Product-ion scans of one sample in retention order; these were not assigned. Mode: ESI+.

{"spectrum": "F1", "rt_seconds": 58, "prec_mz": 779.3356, "mz": [365.135, 381.106, 436.160, 437.143, 437.193, 779.336], "ab": [723, 33, 47, 46, 1000, 215]}

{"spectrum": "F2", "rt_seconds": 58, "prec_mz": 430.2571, "mz": [88.074, 115.074, 119.085, 133.064, 199.110, 207.178, 235.143, 251.127, 263.131, 279.123, 367.186, 385.199, 395.181, 413.193, 413.219, 413.302, 430.259], "ab": [52, 23, 45, 1000, 21, 34, 27, 786, 58, 185, 24, 90, 40, 322, 22, 26, 585]}

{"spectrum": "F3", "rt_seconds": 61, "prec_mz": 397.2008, "mz": [91.053, 95.052, 107.089, 119.085, 133.066, 135.081, 149.022, 150.031, 187.113, 207.106, 216.968, 247.140, 261.112, 263.119, 263.134, 295.047, 337.198], "ab": [48, 33, 35, 1000, 159, 39, 108, 104, 46, 24, 37, 27, 41, 107, 137, 22, 140]}

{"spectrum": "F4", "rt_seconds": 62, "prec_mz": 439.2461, "mz": [113.055, 119.086, 129.051, 133.064, 217.190, 240.148, 261.116, 305.177, 319.153, 368.305, 386.287, 386.315, 422.360, 439.246], "ab": [76, 1000, 23, 197, 60, 79, 569, 161, 37, 39, 81, 81, 21, 842]}

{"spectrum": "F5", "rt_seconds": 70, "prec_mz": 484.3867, "mz": [89.060, 133.086, 177.113, 221.143, 229.217, 277.219, 279.227, 291.230, 297.255, 305.251, 309.236, 327.198, 327.215, 331.254, 333.278, 389.341, 397.195, 403.359, 413.340, 421.368, 431.305, 431.348, 449.358, 467.365, 484.387], "ab": [52, 84, 68, 21, 28, 33, 19, 19, 24, 29, 41, 182, 39, 20, 49, 70, 50, 182, 146, 82, 17, 316, 334, 832, 1000]}

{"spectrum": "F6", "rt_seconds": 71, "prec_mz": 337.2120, "mz": [59.063, 133.063, 159.117, 174.921, 180.988, 187.109, 277.017, 279.095, 337.211], "ab": [1000, 54, 74, 47, 63, 32, 196, 217, 697]}

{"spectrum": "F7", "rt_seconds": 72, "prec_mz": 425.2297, "mz": [119.089, 129.065, 133.064, 159.119, 169.096, 187.115, 192.988, 193.121, 233.111, 291.150, 425.228], "ab": [68, 71, 464, 860, 81, 513, 43, 130, 143, 469, 1000]}

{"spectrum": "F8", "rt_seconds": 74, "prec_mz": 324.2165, "mz": [57.071, 98.975, 101.061, 115.075, 149.022, 205.085, 279.093, 279.158, 289.212, 307.232, 324.214], "ab": [60, 20, 60, 85, 693, 214, 100, 399, 34, 70, 1000]}

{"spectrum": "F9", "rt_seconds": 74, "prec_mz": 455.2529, "mz": [59.062, 59.083, 119.089, 263.238, 401.333, 455.250], "ab": [980, 53, 56, 56, 138, 1000]}

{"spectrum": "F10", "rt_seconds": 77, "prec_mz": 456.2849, "mz": [59.064, 60.065, 60.077, 98.096, 109.099, 114.095, 133.061, 156.138, 207.204, 231.211, 235.206, 239.143, 344.935, 377.343, 396.349, 397.197, 403.325, 439.351, 456.287], "ab": [135, 8, 6, 7, 10, 10, 6, 244, 33, 7, 11, 15, 18, 16, 10, 15, 63, 36, 1000]}

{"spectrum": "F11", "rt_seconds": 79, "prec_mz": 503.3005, "mz": [59.063, 59.069, 60.062, 264.240, 331.280, 361.271, 362.279, 440.329, 458.260, 471.328, 485.282, 503.301], "ab": [40, 9, 43, 18, 20, 49, 334, 47, 12, 12, 37, 1000]}

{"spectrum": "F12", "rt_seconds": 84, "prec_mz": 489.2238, "mz": [59.063, 119.083, 120.091, 133.065, 134.070, 135.078, 136.083, 141.094, 231.092, 231.106, 249.114, 250.118, 295.119, 310.179, 416.206, 426.238, 489.227], "ab": [439, 100, 14, 199, 99, 15, 53, 15, 20, 98, 153, 131, 44, 42, 53, 89, 1000]}

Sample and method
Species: Homo sapiens
This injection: treatment: before aromatase inhibitor therapy; method: positive mode; material: serum; time: baseline; clinical group: stopped therapy within 6 months due to arthralgia
Dataset: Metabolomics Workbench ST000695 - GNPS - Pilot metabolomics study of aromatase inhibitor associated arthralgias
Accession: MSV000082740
